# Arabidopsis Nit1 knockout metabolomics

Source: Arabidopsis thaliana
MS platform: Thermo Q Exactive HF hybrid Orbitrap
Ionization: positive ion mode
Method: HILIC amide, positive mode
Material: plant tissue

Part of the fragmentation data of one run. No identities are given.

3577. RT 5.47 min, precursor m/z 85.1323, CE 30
over 30%: 57.034 | 10 to 30%: 55.018 | up to 10%: 56.050

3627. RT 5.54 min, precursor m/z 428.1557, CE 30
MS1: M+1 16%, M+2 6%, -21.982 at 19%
over 30%: 88.076 | up to 10%: 179.110

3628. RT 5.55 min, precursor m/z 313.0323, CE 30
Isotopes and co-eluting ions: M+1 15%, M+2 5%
over 30%: 313.032 | up to 10%: 239.065

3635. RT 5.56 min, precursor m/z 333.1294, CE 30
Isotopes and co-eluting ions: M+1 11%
over 30%: 59.061

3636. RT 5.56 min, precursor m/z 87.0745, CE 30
over 30%: 70.065

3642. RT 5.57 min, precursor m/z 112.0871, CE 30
over 30%: 70.065

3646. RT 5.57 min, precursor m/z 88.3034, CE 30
over 30%: 70.065

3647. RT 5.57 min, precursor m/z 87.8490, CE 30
over 30%: 70.065

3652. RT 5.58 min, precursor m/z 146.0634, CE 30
over 30%: 55.055	61.011	82.065	101.042	146.061 | 10 to 30%: 87.026	98.060 | up to 10%: 65.006	74.965	129.037

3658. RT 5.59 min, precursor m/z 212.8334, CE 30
over 30%: 70.019	70.065	72.081	88.076	89.042	115.041	142.005	179.038	195.078

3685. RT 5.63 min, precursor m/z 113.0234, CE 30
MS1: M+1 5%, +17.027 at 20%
over 30%: 113.023 | up to 10%: 67.018	70.065	71.069	95.013

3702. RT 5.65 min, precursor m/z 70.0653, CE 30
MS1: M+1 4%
over 30%: 70.065 | up to 10%: 68.050

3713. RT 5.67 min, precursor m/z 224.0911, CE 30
over 30%: 112.051	113.054

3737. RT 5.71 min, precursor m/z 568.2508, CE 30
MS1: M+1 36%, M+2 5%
over 30%: 112.051

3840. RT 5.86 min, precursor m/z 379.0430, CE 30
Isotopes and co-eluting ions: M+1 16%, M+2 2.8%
over 30%: 379.040 | 10 to 30%: 59.061	60.056	95.049	128.071	249.093

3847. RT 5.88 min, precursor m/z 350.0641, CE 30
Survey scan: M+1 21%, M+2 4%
over 30%: 350.061 | 10 to 30%: 71.086	82.077	157.178	248.780	253.116	256.121	286.135

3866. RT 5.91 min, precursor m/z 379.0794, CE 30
over 30%: 379.082 | up to 10%: 172.986	304.208

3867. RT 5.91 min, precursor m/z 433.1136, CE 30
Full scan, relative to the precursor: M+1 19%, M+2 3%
over 30%: 287.055

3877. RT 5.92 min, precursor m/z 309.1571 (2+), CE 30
over 30%: 250.084	279.621 | 10 to 30%: 104.107	147.047	250.585	280.122	309.157 | up to 10%: 165.057	200.075	206.561	212.057	218.057	219.066	427.138

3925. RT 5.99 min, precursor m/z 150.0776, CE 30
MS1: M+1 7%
over 30%: 150.077 | up to 10%: 150.055	150.106

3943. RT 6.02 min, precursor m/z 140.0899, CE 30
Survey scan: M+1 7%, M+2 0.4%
over 30%: 140.090 | up to 10%: 95.069	97.084	113.079

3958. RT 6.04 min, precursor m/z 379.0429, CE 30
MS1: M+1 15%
over 30%: 99.938	129.066	145.101	172.985	215.106	379.040 | 10 to 30%: 217.045

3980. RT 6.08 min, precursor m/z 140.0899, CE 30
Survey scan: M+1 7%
over 30%: 140.090 | up to 10%: 97.084	113.079

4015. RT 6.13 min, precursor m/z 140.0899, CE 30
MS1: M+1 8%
over 30%: 140.090 | up to 10%: 97.084	113.079

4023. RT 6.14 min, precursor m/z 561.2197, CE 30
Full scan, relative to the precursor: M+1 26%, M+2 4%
over 30%: 60.056

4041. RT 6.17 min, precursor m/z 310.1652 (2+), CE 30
over 30%: 251.092	310.165 | up to 10%: 118.032	207.065	252.095

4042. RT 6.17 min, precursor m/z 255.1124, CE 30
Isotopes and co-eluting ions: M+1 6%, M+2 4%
over 30%: 60.056 | up to 10%: 124.039

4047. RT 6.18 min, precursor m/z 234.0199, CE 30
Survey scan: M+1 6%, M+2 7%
over 30%: 234.020 | up to 10%: 136.062

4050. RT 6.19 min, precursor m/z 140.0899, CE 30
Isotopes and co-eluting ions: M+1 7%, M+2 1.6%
over 30%: 140.090 | up to 10%: 97.084	113.079

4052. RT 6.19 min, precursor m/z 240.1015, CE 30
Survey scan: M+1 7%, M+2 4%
over 30%: 196.064	240.101 | up to 10%: 85.028

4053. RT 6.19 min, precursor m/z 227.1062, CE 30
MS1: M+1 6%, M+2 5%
over 30%: 196.064

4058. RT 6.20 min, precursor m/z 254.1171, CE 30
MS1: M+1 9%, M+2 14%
over 30%: 59.061

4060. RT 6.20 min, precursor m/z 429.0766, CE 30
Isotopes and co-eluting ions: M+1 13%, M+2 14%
over 30%: 234.020

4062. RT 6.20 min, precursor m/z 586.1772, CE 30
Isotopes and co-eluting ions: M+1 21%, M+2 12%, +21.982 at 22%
over 30%: 196.064 | up to 10%: 391.121

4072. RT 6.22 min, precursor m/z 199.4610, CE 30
over 30%: 100.076	101.079	115.095 | 10 to 30%: 71.069	155.037 | up to 10%: 110.007

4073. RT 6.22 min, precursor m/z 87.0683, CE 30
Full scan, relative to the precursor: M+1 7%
over 30%: 50.956	59.157	70.065	77.167

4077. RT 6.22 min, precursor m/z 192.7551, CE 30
over 30%: 114.901	133.102	151.861	161.060

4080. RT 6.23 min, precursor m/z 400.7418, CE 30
over 30%: 214.016 | 10 to 30%: 59.152	147.747	229.477	274.313	304.879

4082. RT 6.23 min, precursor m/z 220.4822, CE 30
over 30%: 90.055 | 10 to 30%: 116.034	142.858

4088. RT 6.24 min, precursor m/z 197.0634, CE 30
over 30%: 197.067 | up to 10%: 100.076	101.079	115.095	153.041

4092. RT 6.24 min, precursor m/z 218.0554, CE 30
over 30%: 114.091	213.895

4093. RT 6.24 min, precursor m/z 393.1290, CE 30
over 30%: 196.064	198.059 | 10 to 30%: 197.067

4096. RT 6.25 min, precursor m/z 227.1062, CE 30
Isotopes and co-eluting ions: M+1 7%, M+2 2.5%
over 30%: 196.064

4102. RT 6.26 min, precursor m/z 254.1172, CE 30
over 30%: 59.061

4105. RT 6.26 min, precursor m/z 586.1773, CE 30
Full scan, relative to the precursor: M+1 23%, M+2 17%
over 30%: 196.064 | up to 10%: 391.121

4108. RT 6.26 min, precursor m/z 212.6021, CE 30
over 30%: 196.064 | 10 to 30%: 116.903	201.163 | up to 10%: 62.923	120.103

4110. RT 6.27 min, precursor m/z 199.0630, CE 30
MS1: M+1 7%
over 30%: 199.063 | up to 10%: 100.076	101.079	115.095	155.037

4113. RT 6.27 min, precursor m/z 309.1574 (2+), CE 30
over 30%: 225.076	275.091	279.620	309.157 | 10 to 30%: 173.052	202.589	280.122 | up to 10%: 59.073	151.039	181.050	276.095	334.165

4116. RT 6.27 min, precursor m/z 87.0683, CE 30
over 30%: 70.065 | 10 to 30%: 54.148	65.503	74.430	80.263

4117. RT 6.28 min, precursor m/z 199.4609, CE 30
over 30%: 101.079	115.095 | 10 to 30%: 71.069	100.076	155.036

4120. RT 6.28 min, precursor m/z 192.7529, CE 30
over 30%: 133.065	161.060 | 10 to 30%: 63.909	105.070

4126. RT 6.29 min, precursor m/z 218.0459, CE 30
over 30%: 218.046 | up to 10%: 114.091

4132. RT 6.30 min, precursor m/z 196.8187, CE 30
over 30%: 100.076	101.079	115.095 | 10 to 30%: 153.041

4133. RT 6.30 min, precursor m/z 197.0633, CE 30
over 30%: 197.067 | up to 10%: 100.076	101.079	108.011	115.095	153.041

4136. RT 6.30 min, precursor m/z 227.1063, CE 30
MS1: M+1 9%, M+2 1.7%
over 30%: 196.064

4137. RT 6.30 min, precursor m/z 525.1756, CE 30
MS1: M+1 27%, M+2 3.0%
over 30%: 150.055	168.066 | up to 10%: 330.119

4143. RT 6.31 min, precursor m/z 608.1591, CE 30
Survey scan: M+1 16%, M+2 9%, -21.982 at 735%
over 30%: 218.046 | up to 10%: 413.102

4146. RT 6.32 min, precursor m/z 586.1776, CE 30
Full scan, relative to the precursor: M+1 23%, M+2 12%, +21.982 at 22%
over 30%: 196.064 | up to 10%: 391.120

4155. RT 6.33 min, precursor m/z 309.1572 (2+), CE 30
over 30%: 173.052	202.589	279.620	309.157 | 10 to 30%: 151.039	180.576	203.090	225.076	275.092	280.122 | up to 10%: 60.081	129.026	173.086	173.554	174.089	181.050	188.074	250.084

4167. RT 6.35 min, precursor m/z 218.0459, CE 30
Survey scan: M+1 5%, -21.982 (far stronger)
over 30%: 218.046 | up to 10%: 114.091
